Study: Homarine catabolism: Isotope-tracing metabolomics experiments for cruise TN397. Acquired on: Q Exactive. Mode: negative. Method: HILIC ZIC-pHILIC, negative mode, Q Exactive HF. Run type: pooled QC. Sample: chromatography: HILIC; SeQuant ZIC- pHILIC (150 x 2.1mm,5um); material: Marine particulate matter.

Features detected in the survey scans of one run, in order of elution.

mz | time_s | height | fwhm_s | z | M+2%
248.7664 | 13 | 6.3e4 | 17 | - | -
211.9122 | 13 | 6.3e4 | 6 | - | -
122.0350 | 14 | 3.4e5 | 13 | - | -
157.0512 | 14 | 3.3e5 | 11 | - | -
147.0668 | 14 | 3.0e5 | 19 | - | -
186.0780 | 14 | 2.6e5 | 18 | - | -
174.0779 | 14 | 1.1e5 | 13 | - | -
213.0892 | 14 | 1.0e5 | 12 | - | -
134.0589 | 14 | 8.4e4 | 9 | - | -
210.0784 | 14 | 7.4e4 | 8 | - | -
225.0891 | 14 | 5.3e4 | 7 | - | -
117.0448 | 14 | 5.2e4 | 11 | - | -
203.0933 | 14 | 4.7e4 | 11 | - | -
61.9981 | 15 | 1.0e5 | 9 | - | -
114.9350 | 15 | 6.5e4 | 8 | - | -
61.0046 | 15 | 5.7e4 | 17 | - | -
188.0935 | 18 | 5.9e4 | 16 | - | -
212.1315 | 21 | 4.3e4 | 10 | - | -
109.0509 | 22 | 7.4e4 | 17 | - | -
93.0196 | 22 | 5.4e4 | 9 | - | -
227.1050 | 22 | 4.4e4 | 14 | - | -
246.0573 | 24 | 5.7e4 | 32 | - | -
61.0176 | 26 | 4.0e5 | 6 | - | -
214.0811 | 26 | 1.1e5 | 12 | - | -
117.0911 | 26 | 9.1e4 | 33 | - | -
211.9120 | 26 | 6.3e4 | 19 | - | -
74.9927 | 26 | 5.6e4 | 10 | - | -
199.1700 | 27 | 5.1e4 | 15 | - | -
124.0579 | 28 | 4.8e4 | 21 | - | -
117.9277 | 29 | 6.9e4 | 14 | - | -
61.0271 | 32 | 1.1e5 | 14 | - | -
114.9352 | 32 | 8.6e4 | 18 | - | -
102.0550 | 33 | 1.7e5 | 102 | - | -
142.0402 | 33 | 6.5e4 | 33 | - | -
199.0734 | 33 | 6.3e4 | 14 | - | -
203.0934 | 33 | 6.1e4 | 18 | - | -
80.0106 | 33 | 4.0e4 | 6 | - | -
109.9410 | 34 | 4.6e4 | 13 | - | -
91.0389 | 35 | 5.9e4 | 66 | - | -
187.0732 | 35 | 4.8e4 | 9 | - | -
129.0297 | 35 | 3.9e4 | 30 | - | -
473.2831 | 35 | 3.8e4 | 7 | - | -
117.0448 | 36 | 7.3e4 | 26 | - | -
143.0355 | 36 | 6.8e4 | 9 | - | -
96.0444 | 36 | 5.4e4 | 11 | - | -
229.0844 | 36 | 5.2e4 | 10 | - | -
108.0444 | 36 | 4.5e4 | 8 | - | -
159.0305 | 36 | 4.3e4 | 7 | - | -
211.0735 | 36 | 4.3e4 | 10 | - | -
134.0545 | 36 | 4.0e4 | 11 | - | -
221.1546 | 37 | 5.3e4 | 34 | - | -
136.8908 | 37 | 4.1e4 | 8 | - | -
93.0083 | 38 | 3.6e5 | 13 | - | -
108.0192 | 38 | 3.4e5 | 6 | - | -
76.9869 | 38 | 3.3e5 | 10 | - | -
65.9974 | 38 | 2.8e5 | 8 | - | -
121.0397 | 38 | 2.8e5 | 13 | - | -
149.0461 | 38 | 2.5e5 | 12 | - | -
144.0559 | 38 | 2.4e5 | 36 | - | -
189.0778 | 38 | 2.1e5 | 13 | - | -
104.0244 | 38 | 2.1e5 | 6 | - | -
125.0347 | 38 | 2.0e5 | 6 | - | -
84.0192 | 38 | 2.0e5 | 26 | - | -
123.0666 | 38 | 1.6e5 | 10 | - | -
98.0349 | 38 | 1.6e5 | 6 | - | -
202.0731 | 38 | 1.6e5 | 8 | - | -
140.0456 | 38 | 1.6e5 | 7 | - | -
213.0892 | 38 | 1.4e5 | 9 | - | -
138.0300 | 38 | 1.3e5 | 6 | - | -
187.0620 | 38 | 1.3e5 | 16 | - | -
216.0890 | 38 | 1.2e5 | 11 | - | -
109.0509 | 38 | 1.2e5 | 8 | - | -
112.0393 | 38 | 1.1e5 | 4 | - | -
174.0666 | 38 | 1.1e5 | 20 | - | -
164.0459 | 38 | 1.0e5 | 21 | - | -
119.0354 | 38 | 9.5e4 | 10 | - | -
201.0779 | 38 | 9.5e4 | 7 | - | -
137.0460 | 38 | 9.1e4 | 25 | - | -
94.0036 | 38 | 8.9e4 | 6 | - | -
188.0573 | 38 | 8.4e4 | 17 | - | -
93.0196 | 38 | 8.4e4 | 24 | - | -
146.0545 | 38 | 8.1e4 | 35 | - | -
147.0304 | 38 | 8.1e4 | 20 | - | -
154.0615 | 38 | 8.0e4 | 9 | - | -
146.0463 | 38 | 8.0e4 | 31 | - | -
176.0573 | 38 | 8.0e4 | 9 | - | -
126.0300 | 38 | 7.0e4 | 12 | - | -
228.0889 | 38 | 6.9e4 | 30 | - | -
169.0514 | 38 | 6.9e4 | 16 | - | -
201.0890 | 38 | 6.8e4 | 7 | - | -
110.0713 | 38 | 6.8e4 | 13 | - | -
193.0727 | 38 | 6.6e4 | 31 | - | -
93.0276 | 38 | 6.4e4 | 33 | - | -
125.0711 | 38 | 6.3e4 | 11 | - | -
96.0193 | 38 | 6.2e4 | 10 | - | -
164.0571 | 38 | 5.9e4 | 12 | - | -
189.0890 | 38 | 5.9e4 | 28 | - | -
178.0729 | 38 | 5.9e4 | 10 | - | -
115.0138 | 38 | 5.6e4 | 10 | - | -
83.0433 | 38 | 5.5e4 | 6 | - | -
218.1049 | 38 | 5.1e4 | 9 | - | -
200.0575 | 38 | 5.0e4 | 8 | - | -
196.0626 | 39 | 4.5e4 | 9 | - | -
173.0826 | 41 | 2.0e5 | 36 | - | -
61.9982 | 41 | 1.4e5 | 36 | - | -
68.0242 | 41 | 6.5e4 | 22 | - | -
131.0605 | 41 | 4.1e4 | 11 | - | -
131.0435 | 41 | 4.0e4 | 8 | - | -
239.1061 | 42 | 7.7e4 | 9 | - | -
117.0194 | 42 | 4.6e4 | 4 | - | -
199.1701 | 43 | 5.0e4 | 11 | - | -
61.0431 | 43 | 4.7e4 | 7 | - | -
117.9277 | 43 | 4.3e4 | 35 | - | -
214.0811 | 44 | 1.1e5 | 16 | - | -
123.0078 | 44 | 3.7e4 | 11 | - | -
61.0270 | 45 | 1.0e5 | 5 | - | -
114.9351 | 45 | 8.2e4 | 16 | - | -
95.9750 | 46 | 7.6e4 | 50 | - | -
187.0733 | 46 | 7.4e4 | 16 | - | -
134.0588 | 46 | 5.9e4 | 22 | - | -
79.9562 | 46 | 3.8e4 | 10 | - | -
248.7668 | 47 | 4.9e4 | 5 | - | -
211.0736 | 47 | 4.9e4 | 6 | - | -
214.0772 | 47 | 3.8e4 | 7 | - | -
201.0890 | 50 | 6.9e4 | 21 | - | -
151.0505 | 50 | 5.7e4 | 7 | - | -
200.0574 | 52 | 5.0e4 | 5 | - | -
97.0032 | 52 | 3.9e4 | 10 | - | -
161.0826 | 53 | 2.0e5 | 32 | - | -
225.0893 | 53 | 1.1e5 | 21 | - | -
117.0195 | 53 | 9.2e4 | 10 | - | -
210.0784 | 53 | 8.0e4 | 35 | - | -
80.0242 | 53 | 7.2e4 | 28 | - | -
176.0823 | 53 | 6.5e4 | 39 | - | -
238.1278 | 53 | 5.7e4 | 46 | - | -
139.0617 | 53 | 5.7e4 | 7 | - | -
137.0710 | 53 | 5.4e4 | 17 | - | -
125.0710 | 53 | 4.0e4 | 5 | - | -
61.0270 | 54 | 8.7e4 | 15 | - | -
165.0775 | 55 | 1.0e5 | 19 | - | -
119.0353 | 55 | 7.0e4 | 19 | - | -
93.0447 | 55 | 6.9e4 | 15 | - | -
188.0573 | 55 | 6.8e4 | 19 | - | -
82.0481 | 55 | 6.4e4 | 12 | - | -
149.0824 | 55 | 6.3e4 | 17 | - | -
222.9700 | 55 | 5.5e4 | 25 | - | -
143.0355 | 55 | 5.3e4 | 17 | - | -
164.0571 | 55 | 5.0e4 | 6 | - | -
178.0727 | 55 | 4.7e4 | 7 | - | -
126.0663 | 55 | 4.7e4 | 17 | - | -
246.0572 | 55 | 4.2e4 | 19 | - | -
152.0821 | 55 | 4.2e4 | 7 | - | -
179.0568 | 55 | 3.8e4 | 8 | - | -
61.0359 | 55 | 1.1e5 | 17 | - | -
243.0999 | 55 | 5.3e4 | 13 | - | -
196.0626 | 56 | 4.6e4 | 14 | - | -
110.0713 | 56 | 4.2e4 | 17 | - | -
61.0020 | 58 | 2.8e5 | 7 | - | -
155.0355 | 58 | 7.1e4 | 36 | - | -
176.0572 | 58 | 4.1e4 | 12 | - | -
239.1130 | 59 | 4.7e4 | 45 | - | -
122.0543 | 59 | 4.4e4 | 11 | - | -
114.9351 | 60 | 6.3e4 | 6 | - | -
125.0711 | 60 | 6.1e4 | 6 | - | -
238.1277 | 60 | 5.3e4 | 24 | - | -
218.1048 | 60 | 4.0e4 | 9 | - | -
147.0303 | 61 | 5.4e4 | 7 | - | -
170.9963 | 62 | 6.4e4 | 65 | - | -
184.0623 | 63 | 9.7e4 | 36 | - | -
199.0735 | 63 | 5.9e4 | 21 | - | -
93.0196 | 63 | 4.4e4 | 5 | - | -
239.1400 | 64 | 7.9e4 | 70 | - | -
248.7664 | 64 | 5.6e4 | 16 | - | -
61.0269 | 65 | 7.9e4 | 5 | - | -
215.0096 | 65 | 6.9e4 | 38 | - | -
61.0369 | 66 | 7.1e4 | 5 | - | -
473.2828 | 66 | 4.8e4 | 26 | - | -
114.9351 | 67 | 7.2e4 | 5 | - | -
139.9372 | 68 | 5.8e4 | 54 | - | -
136.9475 | 70 | 3.7e4 | 12 | - | -
61.0268 | 71 | 9.0e4 | 8 | - | -
227.0171 | 72 | 4.4e4 | 5 | - | -
140.0456 | 73 | 8.2e4 | 8 | - | -
114.9351 | 73 | 6.5e4 | 6 | - | -
203.0934 | 73 | 5.4e4 | 15 | - | -
429.0734 | 73 | 4.5e4 | 6 | - | -
85.0031 | 73 | 4.2e4 | 15 | - | -
351.0454 | 74 | 2.6e5 | 7 | - | -
379.0769 | 74 | 5.9e4 | 10 | - | -
365.0608 | 75 | 1.1e5 | 7 | - | -
401.0278 | 75 | 6.4e4 | 5 | - | -
176.0823 | 75 | 5.9e4 | 5 | - | -
265.1484 | 75 | 5.5e4 | 6 | - | -
179.0569 | 75 | 5.1e4 | 6 | - | -
134.0544 | 75 | 4.2e4 | 19 | - | -
315.0642 | 76 | 1.9e5 | 7 | - | -
251.2020 | 76 | 9.3e4 | 11 | - | -
99.0553 | 76 | 5.0e4 | 14 | - | -
249.0469 | 76 | 3.9e4 | 15 | - | -
301.0484 | 77 | 2.8e5 | 6 | - | -
